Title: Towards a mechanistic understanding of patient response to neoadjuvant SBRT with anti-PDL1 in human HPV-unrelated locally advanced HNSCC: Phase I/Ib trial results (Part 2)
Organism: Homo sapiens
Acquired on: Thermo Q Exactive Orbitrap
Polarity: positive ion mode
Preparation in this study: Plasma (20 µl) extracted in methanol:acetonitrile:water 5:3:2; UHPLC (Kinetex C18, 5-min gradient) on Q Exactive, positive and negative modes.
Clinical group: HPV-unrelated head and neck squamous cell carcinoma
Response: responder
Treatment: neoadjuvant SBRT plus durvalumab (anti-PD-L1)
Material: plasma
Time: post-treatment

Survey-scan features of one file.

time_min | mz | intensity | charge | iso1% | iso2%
3.51 | 152.082 | 8.3e3 | - | - | -
3.51 | 72.044 | 6.5e3 | - | - | -
3.51 | 200.093 | 5.5e3 | - | - | -
3.51 | 165.077 | 5.3e3 | - | - | -
3.51 | 154.097 | 5.2e3 | - | - | -
3.52 | 136.087 | 2.5e4 | - | - | -
3.52 | 135.066 | 8.1e3 | - | - | -
3.52 | 218.104 | 4.6e3 | - | - | -
3.52 | 138.995 | 2.9e3 | - | - | -
3.52 | 364.357 | 2.2e3 | - | - | -
3.53 | 103.955 | 1.5e5 | - | - | -
3.53 | 284.294 | 3.4e3 | - | - | -
3.53 | 140.991 | 2.9e3 | - | - | -
3.53 | 151.123 | 2.4e3 | - | - | -
3.53 | 227.154 | 2.3e3 | - | - | -
3.54 | 80.948 | 5.1e4 | - | - | -
3.55 | 109.022 | 2.4e3 | - | - | -
3.55 | 274.274 | 2.0e3 | - | - | -
3.55 | 81.045 | 1.1e5 | - | - | -
3.55 | 140.082 | 9.4e4 | - | - | -
3.55 | 179.093 | 4.4e4 | 1 | 10 | -
3.55 | 99.055 | 3.4e4 | - | - | -
3.55 | 163.098 | 3.0e4 | - | - | -
3.55 | 122.071 | 2.9e4 | - | - | -
3.55 | 98.071 | 2.1e4 | - | - | -
3.55 | 161.082 | 1.9e4 | - | - | -
3.55 | 124.050 | 1.7e4 | - | - | -
3.55 | 138.066 | 1.7e4 | - | - | -
3.55 | 137.082 | 1.2e4 | - | - | -
3.55 | 149.082 | 1.2e4 | - | - | -
3.55 | 152.082 | 1.1e4 | - | - | -
3.55 | 134.071 | 1.1e4 | - | - | -
3.55 | 110.071 | 1.0e4 | - | - | -
3.55 | 108.056 | 8.7e3 | - | - | -
3.55 | 120.056 | 8.5e3 | - | - | -
3.55 | 175.098 | 8.1e3 | - | - | -
3.55 | 177.077 | 6.1e3 | - | - | -
3.55 | 135.079 | 5.8e3 | - | - | -
3.55 | 160.074 | 5.3e3 | - | - | -
3.55 | 127.087 | 5.1e3 | - | - | -
3.55 | 150.103 | 4.7e3 | - | - | -
3.55 | 200.070 | 4.7e3 | - | - | -
3.55 | 132.056 | 4.1e3 | - | - | -
3.55 | 177.113 | 4.1e3 | - | - | -
3.55 | 199.180 | 4.0e3 | - | - | -
3.55 | 139.087 | 3.7e3 | - | - | -
3.55 | 133.063 | 3.3e3 | - | - | -
3.55 | 159.076 | 3.3e3 | - | - | -
3.55 | 94.052 | 3.2e3 | - | - | -
3.55 | 152.047 | 3.0e3 | - | - | -
3.55 | 184.112 | 2.5e3 | - | - | -
3.55 | 141.066 | 2.5e3 | - | - | -
3.55 | 214.180 | 2.4e3 | - | - | -
3.55 | 139.050 | 2.3e3 | - | - | -
3.55 | 149.095 | 2.1e3 | - | - | -
3.55 | 195.157 | 1.8e3 | - | - | -
3.55 | 182.018 | 1.6e3 | - | - | -
3.56 | 103.955 | 1.4e5 | - | - | -
3.56 | 105.953 | 5.7e4 | 1 | 3 | -
3.56 | 610.183 | 2.8e4 | 1 | 54 | 36
3.56 | 114.091 | 2.1e4 | - | - | -
3.56 | 281.164 | 1.3e4 | - | - | -
3.56 | 215.983 | 1.3e4 | - | - | -
3.56 | 183.010 | 8.8e3 | - | - | -
3.56 | 240.121 | 7.1e3 | - | - | -
3.56 | 366.373 | 5.6e3 | - | - | -
3.56 | 90.507 | 4.9e3 | - | - | -
3.56 | 757.621 | 4.2e3 | - | - | -
3.56 | 123.092 | 3.8e3 | - | - | -
3.56 | 176.953 | 3.7e3 | - | - | -
3.56 | 172.152 | 3.6e3 | - | - | -
3.56 | 130.086 | 3.0e3 | - | - | -
3.56 | 240.232 | 2.4e3 | - | - | -
3.56 | 744.553 | 2.4e3 | - | - | -
3.56 | 137.107 | 2.3e3 | - | - | -
3.56 | 482.404 | 2.1e3 | - | - | -
3.56 | 751.544 | 1.9e3 | - | - | -
3.56 | 443.334 | 1.7e3 | - | - | -
3.56 | 496.339 | 1.7e3 | - | - | -
3.57 | 85.076 | 6.7e3 | - | - | -
3.57 | 863.627 | 5.0e3 | - | - | -
3.57 | 132.035 | 4.0e3 | - | - | -
3.57 | 68.050 | 3.8e3 | - | - | -
3.57 | 112.519 | 2.3e3 | - | - | -
3.59 | 100.063 | 2.3e4 | - | - | -
3.59 | 71.060 | 1.4e4 | - | - | -
3.59 | 178.949 | 1.9e3 | - | - | -
3.60 | 133.530 | 2.6e3 | - | - | -
3.60 | 195.993 | 2.4e3 | - | - | -
3.61 | 536.165 | 3.3e4 | 1 | 51 | 27
3.61 | 100.076 | 2.7e4 | - | - | -
3.61 | 102.074 | 2.7e4 | - | - | -
3.61 | 557.094 | 2.2e4 | 1 | 35 | 28
3.61 | 862.623 | 1.4e4 | - | - | -
3.61 | 884.606 | 1.0e4 | 1 | 51 | -
3.61 | 359.240 | 7.1e3 | - | - | -
3.61 | 769.557 | 5.2e3 | - | - | -
3.61 | 792.587 | 4.6e3 | - | - | -
3.61 | 617.475 | 3.8e3 | - | - | -
3.61 | 178.991 | 2.5e3 | - | - | -
3.61 | 792.551 | 2.4e3 | - | - | -
3.61 | 179.064 | 2.2e3 | - | - | -
3.61 | 225.138 | 2.2e3 | - | - | -
3.61 | 218.978 | 2.1e3 | - | - | -
3.61 | 219.976 | 2.1e3 | - | - | -
3.61 | 724.526 | 1.9e3 | - | - | -
3.61 | 790.621 | 1.9e3 | - | - | -
3.61 | 256.263 | 1.7e3 | - | - | -
3.61 | 167.998 | 1.7e3 | - | - | -
3.61 | 213.142 | 1.7e3 | - | - | -
3.61 | 185.007 | 1.6e3 | - | - | -
3.61 | 174.957 | 7.9e3 | - | - | -
3.61 | 216.981 | 5.4e3 | - | - | -
3.61 | 187.126 | 3.4e3 | - | - | -
3.61 | 140.996 | 2.6e3 | - | - | -
3.61 | 735.572 | 2.3e3 | - | - | -
3.61 | 112.520 | 2.0e3 | - | - | -
3.61 | 730.537 | 1.8e3 | - | - | -
3.61 | 98.961 | 1.7e3 | - | - | -
3.61 | 116.071 | 1.6e3 | - | - | -
3.63 | 158.986 | 2.6e3 | - | - | -
3.63 | 796.617 | 2.1e3 | - | - | -
3.65 | 125.084 | 2.6e3 | - | - | -
3.65 | 226.159 | 2.1e3 | - | - | -
3.65 | 215.125 | 1.6e3 | - | - | -
3.66 | 84.044 | 1.5e4 | - | - | -
3.66 | 120.056 | 6.5e3 | - | - | -
3.66 | 774.542 | 3.3e3 | - | - | -
3.66 | 770.565 | 2.1e3 | - | - | -
3.66 | 730.593 | 2.1e3 | - | - | -
3.66 | 676.546 | 1.7e3 | - | - | -
3.67 | 217.979 | 7.0e3 | - | - | -
3.67 | 867.544 | 4.3e3 | - | - | -
3.67 | 795.573 | 3.9e3 | 2 | 57 | -
3.67 | 740.520 | 3.1e3 | - | - | -
3.67 | 767.069 | 2.6e3 | - | - | -
3.67 | 748.526 | 2.6e3 | - | - | -
3.67 | 815.692 | 2.2e3 | - | - | -
3.67 | 760.639 | 1.7e3 | - | - | -
3.67 | 81.045 | 1.6e5 | - | - | -
3.67 | 140.082 | 9.5e4 | 1 | 7 | -
3.67 | 99.055 | 5.3e4 | - | - | -
3.67 | 163.098 | 2.7e4 | - | - | -
3.67 | 98.071 | 2.5e4 | - | - | -
3.67 | 179.093 | 2.3e4 | 1 | 7 | -
3.67 | 71.060 | 2.2e4 | - | - | -
3.67 | 136.087 | 1.1e4 | - | - | -
3.67 | 110.071 | 1.1e4 | - | - | -
3.67 | 161.082 | 8.5e3 | - | - | -
3.67 | 152.082 | 8.2e3 | - | - | -
3.67 | 85.076 | 7.9e3 | - | - | -
3.67 | 100.039 | 5.9e3 | - | - | -
3.67 | 87.092 | 5.3e3 | - | - | -
3.67 | 148.087 | 4.7e3 | - | - | -
3.67 | 155.118 | 4.1e3 | - | - | -
3.67 | 126.066 | 3.8e3 | - | - | -
3.67 | 134.071 | 3.7e3 | - | - | -
3.67 | 604.311 | 3.0e3 | - | - | -
3.67 | 91.006 | 2.7e3 | - | - | -
3.67 | 197.103 | 2.5e3 | - | - | -
3.67 | 751.573 | 2.3e3 | - | - | -
3.67 | 135.067 | 2.3e3 | - | - | -
3.67 | 96.064 | 2.3e3 | - | - | -
3.67 | 104.024 | 1.6e3 | - | - | -
3.68 | 82.945 | 7.0e4 | - | - | -
3.68 | 88.112 | 4.7e4 | - | - | -
3.68 | 130.095 | 3.8e3 | - | - | -
3.68 | 125.084 | 2.9e3 | - | - | -
3.68 | 865.528 | 2.1e3 | - | - | -
3.68 | 791.538 | 2.0e3 | - | - | -
3.70 | 890.537 | 3.0e3 | - | - | -
3.70 | 443.334 | 2.8e3 | - | - | -
3.70 | 538.519 | 2.2e3 | - | - | -
3.70 | 841.527 | 1.7e3 | - | - | -
3.71 | 585.270 | 3.5e4 | 1 | 41 | -
3.71 | 866.539 | 6.1e3 | - | - | -
3.71 | 607.252 | 3.6e3 | - | - | -
3.71 | 299.139 | 3.2e3 | - | - | -
3.71 | 258.818 | 3.1e3 | - | - | -
3.71 | 820.581 | 2.2e3 | - | - | -
3.72 | 138.906 | 4.1e4 | - | - | -
3.72 | 140.082 | 3.4e4 | - | - | -
3.72 | 198.862 | 1.9e4 | - | - | -
3.72 | 99.055 | 1.6e4 | - | - | -
3.72 | 629.234 | 1.6e4 | 1 | 31 | -
3.72 | 163.001 | 1.1e4 | - | - | -
3.72 | 256.820 | 7.7e3 | - | - | -
3.72 | 254.823 | 7.2e3 | - | - | -
3.72 | 200.859 | 5.7e3 | - | - | -
3.72 | 233.110 | 5.5e3 | - | - | -
3.72 | 142.901 | 4.6e3 | - | - | -
3.72 | 584.263 | 4.6e3 | - | - | -
3.72 | 790.535 | 4.4e3 | - | - | -
3.72 | 120.102 | 4.0e3 | - | - | -
3.72 | 316.938 | 3.5e3 | - | - | -
3.72 | 864.521 | 3.3e3 | - | - | -
3.72 | 73.076 | 2.7e3 | - | - | -
3.72 | 280.821 | 2.5e3 | - | - | -
3.72 | 99.092 | 2.1e3 | - | - | -
3.72 | 541.384 | 2.1e3 | - | - | -
3.72 | 753.558 | 2.1e3 | - | - | -
3.72 | 746.509 | 1.8e3 | - | - | -
3.72 | 614.340 | 1.7e3 | - | - | -
3.72 | 236.998 | 2.0e4 | - | - | -
3.72 | 196.865 | 1.6e4 | - | - | -
3.72 | 179.933 | 1.4e4 | - | - | -
3.72 | 130.159 | 1.2e4 | - | - | -
3.72 | 181.930 | 1.1e4 | - | - | -
3.72 | 223.884 | 5.4e3 | - | - | -
3.72 | 135.003 | 5.1e3 | - | - | -
3.72 | 266.849 | 3.9e3 | - | - | -
3.72 | 755.539 | 3.1e3 | - | - | -
3.72 | 314.779 | 2.8e3 | - | - | -
3.72 | 299.110 | 2.4e3 | - | - | -
3.72 | 210.888 | 2.4e3 | - | - | -
3.72 | 560.500 | 2.3e3 | - | - | -
3.72 | 334.837 | 2.0e3 | - | - | -
3.73 | 102.128 | 4.3e5 | 1 | 6 | -
3.73 | 80.948 | 3.9e5 | - | - | -
3.73 | 74.096 | 3.2e5 | 1 | 4 | -
3.73 | 90.977 | 3.0e5 | 1 | 1 | -
3.73 | 103.955 | 2.9e5 | 1 | 2 | 45
3.73 | 89.068 | 2.0e5 | 1 | 3 | -
3.73 | 121.974 | 1.5e5 | 1 | 2 | 33
3.73 | 88.112 | 1.3e5 | 1 | 4 | -
3.73 | 82.945 | 1.3e5 | - | - | -
3.73 | 158.964 | 1.2e5 | - | - | -
3.73 | 226.951 | 1.1e5 | - | - | -
3.73 | 153.139 | 1.1e5 | 1 | 7 | -
3.73 | 132.003 | 9.8e4 | - | - | -
3.73 | 216.923 | 9.7e4 | - | - | -
3.73 | 247.166 | 7.3e4 | 1 | 10 | -
3.73 | 150.128 | 6.0e4 | 1 | 8 | -
3.73 | 107.967 | 4.5e4 | - | - | -
3.73 | 86.096 | 4.5e4 | - | - | -
3.73 | 96.922 | 4.0e4 | - | - | -
3.73 | 162.907 | 3.6e4 | - | - | -
3.73 | 148.935 | 3.4e4 | - | - | -
3.73 | 203.933 | 3.4e4 | - | - | -
3.73 | 218.919 | 3.1e4 | - | - | -
3.73 | 147.977 | 3.0e4 | - | - | -
3.73 | 206.894 | 2.9e4 | - | - | -
3.73 | 122.096 | 2.8e4 | - | - | -
3.73 | 121.966 | 2.5e4 | - | - | -
3.73 | 140.903 | 2.5e4 | - | - | -
3.73 | 148.993 | 2.4e4 | - | - | -
3.73 | 88.076 | 2.0e4 | - | - | -
3.73 | 231.928 | 2.0e4 | - | - | -
3.73 | 136.112 | 2.0e4 | - | - | -
3.73 | 185.115 | 1.8e4 | - | - | -
3.73 | 118.123 | 1.6e4 | - | - | -
3.73 | 242.925 | 1.5e4 | - | - | -
3.73 | 208.891 | 1.5e4 | - | - | -
3.73 | 165.925 | 1.5e4 | - | - | -
3.73 | 194.117 | 1.4e4 | - | - | -
3.73 | 190.902 | 1.3e4 | - | - | -
3.73 | 232.896 | 1.3e4 | - | - | -
3.73 | 306.819 | 1.2e4 | - | - | -
3.73 | 184.889 | 1.2e4 | - | - | -
3.73 | 294.938 | 1.1e4 | - | - | -
3.73 | 98.919 | 1.1e4 | - | - | -
3.73 | 262.180 | 1.1e4 | - | - | -
3.73 | 123.964 | 1.0e4 | - | - | -
3.73 | 150.932 | 1.0e4 | - | - | -
3.73 | 220.865 | 9.3e3 | - | - | -
3.73 | 176.143 | 9.2e3 | - | - | -
3.73 | 106.039 | 9.0e3 | - | - | -
3.73 | 173.078 | 8.6e3 | - | - | -
3.73 | 352.897 | 7.8e3 | - | - | -
3.73 | 243.941 | 7.7e3 | - | - | -
3.73 | 171.185 | 7.6e3 | - | - | -
3.73 | 160.996 | 7.4e3 | - | - | -
3.73 | 116.082 | 7.3e3 | - | - | -
3.73 | 171.943 | 7.2e3 | - | - | -
3.73 | 111.092 | 7.1e3 | - | - | -
3.73 | 258.980 | 7.0e3 | - | - | -
3.73 | 123.941 | 7.0e3 | - | - | -
3.73 | 248.056 | 7.0e3 | - | - | -
3.73 | 838.509 | 6.7e3 | 1 | 53 | -
3.73 | 116.143 | 6.7e3 | - | - | -
3.73 | 274.881 | 6.6e3 | - | - | -
3.73 | 116.107 | 6.2e3 | - | - | -
3.73 | 308.816 | 6.2e3 | - | - | -
3.73 | 362.926 | 6.1e3 | - | - | -
3.73 | 137.096 | 5.8e3 | - | - | -
3.73 | 141.102 | 5.7e3 | - | - | -
3.73 | 222.868 | 5.5e3 | - | - | -
3.73 | 90.091 | 5.3e3 | - | - | -
3.73 | 230.894 | 5.0e3 | - | - | -
3.73 | 138.103 | 5.0e3 | - | - | -
3.73 | 106.001 | 4.9e3 | - | - | -
3.73 | 258.889 | 4.7e3 | - | - | -
3.73 | 876.568 | 4.6e3 | - | - | -
3.73 | 242.847 | 4.5e3 | - | - | -
3.73 | 342.868 | 4.4e3 | - | - | -
3.73 | 278.824 | 4.4e3 | - | - | -
3.73 | 112.896 | 4.4e3 | - | - | -
3.73 | 115.087 | 4.3e3 | - | - | -
3.73 | 204.933 | 4.3e3 | - | - | -
3.73 | 154.880 | 4.0e3 | - | - | -
3.73 | 862.509 | 4.0e3 | 1 | 44 | -
3.73 | 132.987 | 3.9e3 | - | - | -
3.73 | 368.425 | 3.9e3 | - | - | -
3.73 | 164.998 | 3.8e3 | - | - | -
3.73 | 182.154 | 3.8e3 | - | - | -
3.73 | 130.097 | 3.7e3 | - | - | -
3.73 | 144.113 | 3.7e3 | - | - | -
3.73 | 189.962 | 3.7e3 | - | - | -
3.73 | 264.852 | 3.6e3 | - | - | -
3.73 | 129.102 | 3.6e3 | - | - | -
3.73 | 125.107 | 3.5e3 | - | - | -
3.73 | 163.907 | 3.4e3 | - | - | -
3.73 | 112.112 | 3.4e3 | - | - | -
3.73 | 78.031 | 3.4e3 | - | - | -
3.73 | 318.845 | 3.3e3 | - | - | -
3.73 | 222.052 | 3.3e3 | - | - | -
3.73 | 281.842 | 3.2e3 | - | - | -
3.73 | 200.948 | 3.1e3 | - | - | -
3.73 | 261.130 | 3.1e3 | - | - | -
3.73 | 868.543 | 3.1e3 | - | - | -
3.73 | 164.143 | 3.0e3 | - | - | -
3.73 | 282.168 | 2.6e3 | - | - | -
3.73 | 770.509 | 2.2e3 | - | - | -
3.73 | 772.524 | 1.8e3 | - | - | -
3.74 | 69.045 | 1.1e5 | 1 | 3 | -
3.74 | 230.248 | 6.1e4 | 1 | 16 | -
3.74 | 173.201 | 1.9e4 | - | - | -
3.74 | 194.154 | 1.6e4 | - | - | -
3.74 | 199.990 | 9.9e3 | - | - | -
3.74 | 184.170 | 8.9e3 | - | - | -
3.74 | 165.113 | 8.8e3 | - | - | -
3.74 | 174.938 | 7.3e3 | - | - | -
3.74 | 128.143 | 7.3e3 | - | - | -
3.74 | 79.990 | 6.8e3 | - | - | -
3.74 | 65.019 | 6.8e3 | - | - | -
3.74 | 250.177 | 6.5e3 | - | - | -
3.74 | 108.081 | 6.0e3 | - | - | -
3.74 | 708.263 | 5.7e3 | - | - | -
3.74 | 886.509 | 5.6e3 | 1 | 48 | -
3.74 | 354.285 | 5.2e3 | - | - | -
3.74 | 848.538 | 4.7e3 | - | - | -
3.74 | 135.067 | 4.5e3 | - | - | -
3.74 | 178.881 | 4.3e3 | - | - | -
3.74 | 252.195 | 4.2e3 | - | - | -
3.74 | 142.123 | 3.9e3 | - | - | -
3.74 | 184.133 | 3.9e3 | - | - | -
3.74 | 174.128 | 3.6e3 | - | - | -
3.74 | 856.581 | 3.5e3 | - | - | -
3.74 | 225.915 | 3.5e3 | - | - | -
3.74 | 261.892 | 2.9e3 | - | - | -
3.74 | 834.653 | 2.8e3 | - | - | -
3.74 | 213.196 | 2.8e3 | - | - | -
3.74 | 178.159 | 2.6e3 | - | - | -
3.74 | 98.096 | 2.6e3 | - | - | -
3.74 | 550.628 | 2.6e3 | - | - | -
3.75 | 780.551 | 8.0e4 | 1 | 48 | -
3.75 | 304.299 | 6.9e4 | 1 | 23 | -
3.75 | 140.068 | 6.5e4 | - | - | -
3.75 | 828.551 | 5.4e4 | 1 | 56 | -
3.75 | 332.331 | 4.4e4 | 1 | 19 | -
3.75 | 725.556 | 3.3e4 | 1 | 38 | -
3.75 | 804.551 | 3.0e4 | - | - | -
3.75 | 284.331 | 2.3e4 | - | - | -
3.75 | 832.582 | 1.9e4 | - | - | -
3.75 | 256.299 | 1.4e4 | - | - | -
3.75 | 125.082 | 1.1e4 | - | - | -
3.75 | 163.098 | 9.8e3 | - | - | -
3.75 | 542.321 | 8.9e3 | - | - | -
3.75 | 94.065 | 8.2e3 | - | - | -
3.75 | 723.540 | 7.8e3 | - | - | -
3.75 | 227.154 | 7.5e3 | - | - | -
3.75 | 326.378 | 7.4e3 | - | - | -
3.75 | 788.556 | 7.2e3 | 1 | 43 | -
3.75 | 226.216 | 6.8e3 | - | - | -
3.75 | 254.248 | 6.6e3 | - | - | -
3.75 | 796.524 | 5.9e3 | - | - | -
3.75 | 836.613 | 5.9e3 | - | - | -
3.75 | 835.601 | 5.3e3 | - | - | -
3.75 | 764.555 | 4.9e3 | - | - | -
3.75 | 268.263 | 4.4e3 | - | - | -
3.75 | 844.524 | 4.1e3 | - | - | -
3.75 | 779.539 | 3.7e3 | - | - | -
3.75 | 791.575 | 3.3e3 | - | - | -
3.75 | 786.504 | 2.9e3 | - | - | -
3.75 | 854.567 | 2.5e3 | - | - | -
3.76 | 145.170 | 9.1e4 | - | - | -
3.76 | 100.112 | 5.6e4 | - | - | -
3.76 | 518.321 | 4.1e4 | 1 | 23 | -
3.76 | 742.573 | 6.2e3 | - | - | -
3.76 | 812.672 | 5.7e3 | - | - | -
3.78 | 332.917 | 4.3e4 | - | - | -
3.79 | 151.035 | 3.8e5 | 1 | 12 | -
3.79 | 204.020 | 3.0e5 | - | - | -
3.79 | 330.876 | 1.4e5 | - | - | -
3.79 | 104.030 | 1.3e5 | - | - | -
3.79 | 223.014 | 1.3e5 | - | - | -
3.80 | 95.044 | 4.6e5 | - | - | -
3.80 | 237.020 | 4.6e5 | - | - | -
3.80 | 82.537 | 4.5e5 | - | - | -
3.80 | 117.028 | 4.4e5 | - | - | -
